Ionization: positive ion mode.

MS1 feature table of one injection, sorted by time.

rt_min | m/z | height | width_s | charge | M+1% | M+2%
17.01 | 617.521 | 2.4e1 | 4 | - | - | -
17.01 | 248.158 | 1.8e1 | 5 | - | - | -
17.01 | 1896.966 | 1.7e1 | 3 | - | - | -
17.01 | 376.300 | 5.3e1 | 4 | - | - | -
17.01 | 1274.816 | 4.3e1 | 3 | - | - | -
17.02 | 894.413 | 4.2e1 | 4 | - | - | -
17.02 | 249.166 | 3.4e1 | 4 | - | - | -
17.02 | 584.476 | 1.9e1 | 4 | - | - | -
17.03 | 705.663 | 1.6e1 | 4 | - | - | -
17.04 | 662.598 | 5.1e1 | 4 | - | - | -
17.04 | 1066.479 | 3.8e1 | 9 | - | - | -
17.04 | 534.465 | 3.6e1 | 6 | - | - | -
17.04 | 573.465 | 3.0e1 | 2 | - | - | -
17.04 | 995.430 | 2.0e1 | 6 | - | - | -
17.05 | 624.592 | 6.6e1 | 3 | - | - | -
17.05 | 603.514 | 3.5e1 | 5 | - | - | -
17.05 | 645.570 | 2.7e1 | 4 | - | - | -
17.05 | 559.463 | 2.6e1 | 4 | - | - | -
17.05 | 471.300 | 2.2e1 | 5 | - | - | -
17.05 | 693.653 | 2.0e1 | 7 | - | - | -
17.05 | 482.441 | 1.8e1 | 5 | - | - | -
17.05 | 509.452 | 1.7e1 | 5 | - | - | -
17.06 | 522.464 | 4.3e1 | 6 | - | - | -
17.06 | 702.629 | 3.8e1 | 6 | - | - | -
17.06 | 539.486 | 2.9e1 | 5 | - | - | -
17.06 | 587.483 | 2.7e1 | 4 | - | - | -
17.06 | 726.635 | 2.0e1 | 5 | - | - | -
17.06 | 494.438 | 2.0e1 | 4 | - | - | -
17.06 | 927.422 | 1.9e1 | 6 | - | - | -
17.06 | 603.373 | 1.6e1 | 6 | - | - | -
17.06 | 575.480 | 2.8e1 | 3 | - | - | -
17.06 | 703.657 | 2.3e1 | 5 | - | - | -
17.06 | 393.278 | 2.2e1 | 4 | - | - | -
17.06 | 728.640 | 1.7e1 | 5 | - | - | -
17.06 | 486.242 | 1.5e1 | 5 | - | - | -
17.07 | 568.541 | 7.1e1 | 17 | - | - | -
17.07 | 616.532 | 6.5e1 | 10 | - | - | -
17.07 | 548.487 | 4.7e1 | 6 | - | - | -
17.07 | 928.478 | 4.5e1 | 5 | - | - | -
17.07 | 915.385 | 4.2e1 | 6 | - | - | -
17.07 | 526.507 | 3.1e1 | 6 | - | - | -
17.07 | 520.458 | 2.6e1 | 3 | - | - | -
17.08 | 581.544 | 5.0e1 | 4 | - | - | -
17.08 | 574.489 | 4.8e1 | 4 | - | - | -
17.08 | 565.507 | 4.6e1 | 5 | - | - | -
17.08 | 656.570 | 3.5e1 | 5 | - | - | -
17.08 | 597.570 | 3.4e1 | 9 | - | - | -
17.08 | 583.564 | 3.2e1 | 6 | - | - | -
17.08 | 484.453 | 2.1e1 | 8 | - | - | -
17.08 | 516.414 | 1.7e1 | 6 | - | - | -
17.09 | 955.522 | 6.9e1 | 3 | - | - | -
17.09 | 420.299 | 5.5e1 | 12 | - | - | -
17.09 | 609.568 | 5.0e1 | 4 | - | - | -
17.09 | 658.576 | 4.8e1 | 4 | 1 | 61 | -
17.09 | 621.573 | 4.6e1 | 6 | - | - | -
17.09 | 548.469 | 4.3e1 | 4 | - | - | -
17.09 | 603.530 | 3.9e1 | 4 | - | - | -
17.09 | 430.886 | 3.4e1 | 3 | - | - | -
17.09 | 682.576 | 3.4e1 | 6 | - | - | -
17.09 | 561.475 | 3.2e1 | 6 | - | - | -
17.09 | 229.132 | 3.0e1 | 3 | - | - | -
17.09 | 713.628 | 2.2e1 | 4 | - | - | -
17.09 | 657.560 | 2.1e1 | 3 | - | - | -
17.10 | 742.447 | 3.0e1 | 7 | - | - | -
17.10 | 182.194 | 2.7e1 | 4 | - | - | -
17.10 | 523.470 | 2.4e1 | 3 | - | - | -
17.10 | 275.154 | 2.0e1 | 4 | - | - | -
17.11 | 580.547 | 7.7e1 | 4 | - | - | -
17.11 | 582.548 | 7.6e1 | 6 | - | - | -
17.11 | 610.579 | 7.3e1 | 6 | - | - | -
17.11 | 662.617 | 6.3e1 | 7 | 1 | 43 | -
17.11 | 550.490 | 5.9e1 | 5 | - | - | -
17.11 | 688.617 | 5.8e1 | 6 | 1 | 45 | -
17.11 | 623.595 | 4.4e1 | 4 | - | - | -
17.11 | 1103.655 | 3.7e1 | 5 | - | - | -
17.11 | 633.557 | 3.7e1 | 4 | - | - | -
17.11 | 321.297 | 3.6e1 | 3 | - | - | -
17.11 | 512.482 | 3.6e1 | 8 | - | - | -
17.11 | 532.451 | 2.9e1 | 15 | - | - | -
17.11 | 555.528 | 2.3e1 | 6 | - | - | -
17.11 | 514.498 | 2.2e1 | 4 | - | - | -
17.12 | 602.518 | 5.6e1 | 12 | - | - | -
17.12 | 695.439 | 4.6e1 | 4 | - | - | -
17.12 | 520.450 | 3.3e1 | 3 | - | - | -
17.12 | 569.554 | 3.1e1 | 5 | - | - | -
17.12 | 146.984 | 2.5e1 | 8 | - | - | -
17.12 | 821.479 | 2.2e1 | 5 | - | - | -
17.12 | 687.638 | 2.0e1 | 3 | - | - | -
17.12 | 671.590 | 1.8e1 | 4 | - | - | -
17.12 | 103.965 | 1.4e1 | 4 | - | - | -
17.12 | 538.498 | 5.7e1 | 8 | - | - | -
17.12 | 574.499 | 5.1e1 | 4 | - | - | -
17.12 | 273.158 | 5.0e1 | 8 | - | - | -
17.12 | 665.416 | 3.0e1 | 6 | - | - | -
17.12 | 701.620 | 2.4e1 | 4 | - | - | -
17.13 | 582.557 | 7.5e1 | 10 | - | - | -
17.13 | 524.482 | 5.8e1 | 38 | - | - | -
17.13 | 536.481 | 5.3e1 | 7 | - | - | -
17.13 | 158.964 | 5.1e1 | 7 | - | - | -
17.13 | 553.511 | 4.1e1 | 11 | - | - | -
